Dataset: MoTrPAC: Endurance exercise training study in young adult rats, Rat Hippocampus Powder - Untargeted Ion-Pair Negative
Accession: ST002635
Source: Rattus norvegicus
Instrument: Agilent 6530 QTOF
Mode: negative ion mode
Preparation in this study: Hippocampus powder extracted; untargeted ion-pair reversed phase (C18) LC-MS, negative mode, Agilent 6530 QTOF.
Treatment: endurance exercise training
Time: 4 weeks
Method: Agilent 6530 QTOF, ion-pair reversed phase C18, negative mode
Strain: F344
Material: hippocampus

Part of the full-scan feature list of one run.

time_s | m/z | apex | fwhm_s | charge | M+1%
353 | 670.115 | 3.1e3 | 3 | - | -
353 | 310.201 | 2.3e3 | 4 | - | -
353 | 592.224 | 2.1e3 | 4 | - | -
353 | 483.979 | 2.0e3 | 8 | - | -
353 | 1135.333 | 1.8e3 | 8 | 1 | 49
353 | 571.047 | 1.6e3 | 4 | - | -
354 | 401.057 | 4.6e3 | 8 | - | -
354 | 419.068 | 3.2e3 | 9 | - | -
354 | 429.059 | 3.0e3 | 5 | - | -
354 | 223.046 | 1.3e3 | 9 | - | -
354 | 455.081 | 1.3e3 | 4 | - | -
355 | 465.968 | 4.5e3 | 8 | 1 | 20
355 | 624.012 | 2.7e3 | 3 | - | -
355 | 447.959 | 2.5e3 | 4 | - | -
355 | 1112.021 | 2.4e3 | 8 | - | -
355 | 526.034 | 2.2e3 | 3 | - | -
355 | 793.194 | 2.0e3 | 3 | - | -
356 | 722.989 | 5.8e3 | 5 | - | -
356 | 680.044 | 5.7e3 | 4 | 1 | 17
356 | 888.632 | 5.6e3 | 4 | - | -
356 | 504.052 | 3.5e3 | 4 | - | -
356 | 790.652 | 2.7e3 | 4 | - | -
356 | 820.965 | 2.7e3 | 8 | - | -
356 | 298.024 | 2.2e3 | 5 | - | -
356 | 625.012 | 1.8e3 | 3 | - | -
356 | 1017.970 | 1.6e3 | 6 | - | -
356 | 343.020 | 1.5e3 | 4 | - | -
356 | 602.030 | 1.3e3 | 4 | - | -
357 | 443.812 | 5.8e3 | 5 | - | -
357 | 586.854 | 5.6e3 | 5 | - | -
357 | 412.882 | 3.7e3 | 9 | - | -
357 | 414.858 | 2.6e3 | 5 | - | -
357 | 512.835 | 2.2e3 | 5 | - | -
357 | 684.832 | 2.1e3 | 4 | - | -
357 | 986.610 | 1.5e3 | 4 | - | -
357 | 778.020 | 1.2e3 | 4 | - | -
357 | 294.928 | 1.2e3 | 4 | - | -
357 | 641.768 | 1.1e3 | 5 | 1 | 66
357 | 637.771 | 1.1e3 | 6 | - | -
359 | 389.061 | 3.2e3 | 6 | 1 | 14
359 | 618.163 | 3.1e3 | 5 | - | -
359 | 539.950 | 2.9e3 | 10 | 1 | 22
359 | 716.139 | 2.1e3 | 4 | - | -
359 | 886.789 | 1.9e3 | 7 | 1 | 33
359 | 510.859 | 1.4e3 | 6 | - | -
359 | 590.095 | 1.3e3 | 7 | - | -
360 | 291.084 | 5.3e3 | 9 | - | -
360 | 759.723 | 3.9e3 | 10 | - | -
360 | 314.905 | 2.6e3 | 11 | - | -
360 | 611.144 | 1.8e3 | 12 | - | -
360 | 216.929 | 1.4e3 | 8 | - | -
360 | 441.973 | 1.4e3 | 11 | 1 | 38
360 | 836.094 | 1.1e3 | 5 | - | -
361 | 857.701 | 4.7e3 | 8 | 1 | 15
361 | 624.801 | 4.6e3 | 10 | - | -
361 | 526.824 | 4.4e3 | 11 | - | -
361 | 1104.725 | 1.9e3 | 7 | - | -
361 | 971.643 | 1.8e3 | 9 | - | -
361 | 879.684 | 1.2e3 | 6 | - | -
362 | 630.818 | 3.0e3 | 9 | - | -
362 | 842.737 | 2.5e3 | 8 | - | -
362 | 428.848 | 1.7e3 | 13 | - | -
362 | 434.865 | 1.4e3 | 9 | - | -
363 | 744.760 | 4.1e3 | 9 | - | -
363 | 786.975 | 1.8e3 | 12 | - | -
363 | 773.849 | 1.7e3 | 10 | 1 | 28
363 | 977.658 | 1.6e3 | 7 | - | -
364 | 135.895 | 3.8e3 | 20 | - | -
364 | 779.866 | 1.6e3 | 9 | - | -
364 | 864.718 | 1.4e3 | 7 | - | -
365 | 561.931 | 3.2e3 | 11 | 1 | 28
365 | 646.784 | 2.1e3 | 8 | - | -
365 | 132.900 | 1.9e3 | 10 | - | -
365 | 991.785 | 1.1e3 | 8 | - | -
366 | 532.841 | 2.7e3 | 10 | - | -
366 | 659.907 | 1.4e3 | 12 | - | -
366 | 153.869 | 1.4e3 | 16 | - | -
367 | 456.011 | 1.7e3 | 20 | - | -
367 | 553.139 | 1.1e3 | 5 | - | -
368 | 155.866 | 1.1e3 | 11 | - | -
369 | 124.992 | 3.0e3 | 4 | - | -
369 | 476.958 | 3.0e3 | 9 | - | -
369 | 574.935 | 1.9e3 | 9 | - | -
369 | 688.876 | 1.7e3 | 4 | - | -
369 | 137.892 | 1.4e3 | 20 | - | -
370 | 694.893 | 1.9e3 | 6 | - | -
370 | 596.916 | 1.6e3 | 5 | - | -
370 | 970.893 | 1.2e3 | 11 | - | -
371 | 736.988 | 3.4e3 | 9 | 1 | 15
371 | 723.983 | 2.5e3 | 16 | - | -
371 | 356.999 | 2.0e3 | 12 | - | -
371 | 378.981 | 1.4e3 | 10 | - | -
372 | 856.945 | 2.1e3 | 15 | - | -
372 | 850.930 | 1.8e3 | 10 | 1 | 23
372 | 702.002 | 1.3e3 | 9 | - | -
372 | 970.884 | 1.2e3 | 11 | - | -
373 | 899.039 | 2.1e3 | 12 | 1 | 34
373 | 1012.986 | 1.8e3 | 9 | 1 | 46
374 | 259.023 | 6.0e3 | 14 | - | -
374 | 864.054 | 4.7e3 | 13 | 1 | 34
374 | 1061.093 | 4.5e3 | 10 | 1 | 35
374 | 779.081 | 3.6e3 | 7 | 1 | 20
374 | 1012.979 | 1.6e3 | 15 | 1 | 52
374 | 823.044 | 1.4e3 | 11 | - | -
374 | 1034.962 | 1.2e3 | 10 | 1 | 35
375 | 604.025 | 4.8e3 | 16 | - | -
375 | 541.034 | 4.0e3 | 10 | 1 | 17
375 | 886.035 | 3.1e3 | 15 | 1 | 29
375 | 1181.051 | 1.5e3 | 9 | 1 | 41
375 | 752.953 | 1.5e3 | 13 | - | -
376 | 758.970 | 2.3e3 | 15 | - | -
376 | 1018.997 | 1.9e3 | 13 | 1 | 30
376 | 1083.074 | 1.9e3 | 8 | - | -
376 | 1146.065 | 1.8e3 | 14 | 1 | 60
376 | 774.936 | 1.2e3 | 15 | - | -
377 | 957.969 | 4.9e3 | 26 | 1 | 34
377 | 660.992 | 1.8e3 | 14 | 1 | 37
377 | 915.008 | 1.3e3 | 4 | - | -
378 | 921.022 | 2.6e3 | 14 | 1 | 29
381 | 358.948 | 2.3e3 | 7 | - | -
382 | 197.808 | 2.9e3 | 6 | - | -
382 | 199.805 | 1.8e3 | 5 | - | -
383 | 195.811 | 2.4e3 | 5 | - | -
391 | 406.317 | 1.5e3 | 7 | - | -
391 | 201.038 | 1.5e3 | 8 | - | -
391 | 328.937 | 1.4e3 | 11 | - | -
392 | 771.050 | 1.2e3 | 8 | - | -
393 | 89.025 | 4.2e3 | 13 | - | -
393 | 489.042 | 2.8e3 | 11 | - | -
394 | 549.063 | 2.9e3 | 8 | 1 | 24
394 | 419.049 | 1.9e3 | 10 | - | -
394 | 531.063 | 1.1e3 | 10 | - | -
395 | 525.073 | 2.6e3 | 7 | - | -
395 | 801.064 | 2.0e3 | 8 | - | -
395 | 371.035 | 2.0e3 | 8 | - | -
395 | 483.050 | 1.6e3 | 6 | - | -
395 | 831.071 | 1.3e3 | 8 | - | -
396 | 579.073 | 2.7e3 | 8 | 1 | 19
397 | 358.947 | 2.3e3 | 6 | - | -
397 | 823.046 | 1.3e3 | 7 | - | -
397 | 229.012 | 1.1e3 | 11 | - | -
398 | 541.034 | 2.5e3 | 9 | - | -
398 | 116.929 | 1.3e3 | 18 | - | -
398 | 59.014 | 1.1e3 | 9 | - | -
400 | 929.025 | 1.2e3 | 4 | - | -
401 | 744.989 | 2.0e3 | 10 | - | -
401 | 1037.935 | 1.7e3 | 16 | - | -
401 | 319.044 | 1.2e3 | 11 | - | -
401 | 437.058 | 1.1e3 | 6 | - | -
402 | 713.048 | 3.2e3 | 6 | - | -
402 | 453.019 | 3.0e3 | 10 | - | -
402 | 1007.007 | 2.1e3 | 7 | - | -
402 | 647.015 | 1.8e3 | 8 | - | -
402 | 885.061 | 1.8e3 | 6 | - | -
402 | 1079.056 | 1.7e3 | 5 | - | -
402 | 723.009 | 1.7e3 | 7 | - | -
402 | 401.027 | 1.5e3 | 8 | - | -
402 | 907.042 | 1.5e3 | 7 | - | -
402 | 834.997 | 1.4e3 | 8 | 1 | 55
402 | 1104.983 | 1.3e3 | 6 | - | -
402 | 491.057 | 1.3e3 | 8 | - | -
402 | 938.978 | 1.2e3 | 8 | 1 | 64
402 | 178.884 | 1.2e3 | 13 | - | -
402 | 1126.962 | 1.1e3 | 8 | - | -
403 | 991.040 | 5.4e3 | 5 | 1 | 22
403 | 819.027 | 4.9e3 | 6 | 1 | 23
403 | 828.988 | 4.5e3 | 7 | - | -
403 | 1185.035 | 2.5e3 | 7 | 1 | 30
403 | 1179.018 | 2.3e3 | 6 | 1 | 43
403 | 844.957 | 2.1e3 | 10 | - | -
403 | 440.992 | 2.0e3 | 7 | - | -
403 | 1110.998 | 1.8e3 | 7 | - | -
403 | 985.024 | 1.6e3 | 7 | - | -
403 | 1194.992 | 1.5e3 | 6 | - | -
403 | 1130.961 | 1.4e3 | 6 | - | -
403 | 688.025 | 1.3e3 | 5 | - | -
403 | 640.999 | 1.2e3 | 5 | - | -
403 | 813.011 | 1.2e3 | 6 | - | -
404 | 515.033 | 5.4e3 | 7 | - | -
404 | 797.045 | 5.2e3 | 7 | - | -
404 | 552.984 | 4.4e3 | 7 | - | -
404 | 462.978 | 4.2e3 | 9 | - | -
404 | 634.993 | 4.2e3 | 8 | - | -
404 | 1097.020 | 4.1e3 | 7 | 1 | 33
404 | 472.063 | 4.0e3 | 6 | - | -
404 | 656.974 | 3.8e3 | 7 | - | -
404 | 897.006 | 3.7e3 | 6 | 1 | 22
404 | 918.992 | 3.7e3 | 7 | 1 | 30
404 | 1091.005 | 3.6e3 | 7 | 1 | 86
404 | 746.979 | 3.4e3 | 8 | 1 | 23
404 | 78.960 | 3.3e3 | 10 | - | -
404 | 724.997 | 3.2e3 | 7 | - | -
404 | 1112.987 | 3.0e3 | 6 | 1 | 27
404 | 1022.983 | 3.0e3 | 7 | 1 | 32
404 | 850.970 | 2.7e3 | 8 | - | -
404 | 386.986 | 2.6e3 | 8 | - | -
404 | 1016.969 | 2.4e3 | 7 | - | -
404 | 1038.948 | 2.3e3 | 8 | 1 | 33
404 | 1013.022 | 2.2e3 | 8 | - | -
404 | 917.002 | 2.1e3 | 7 | - | -
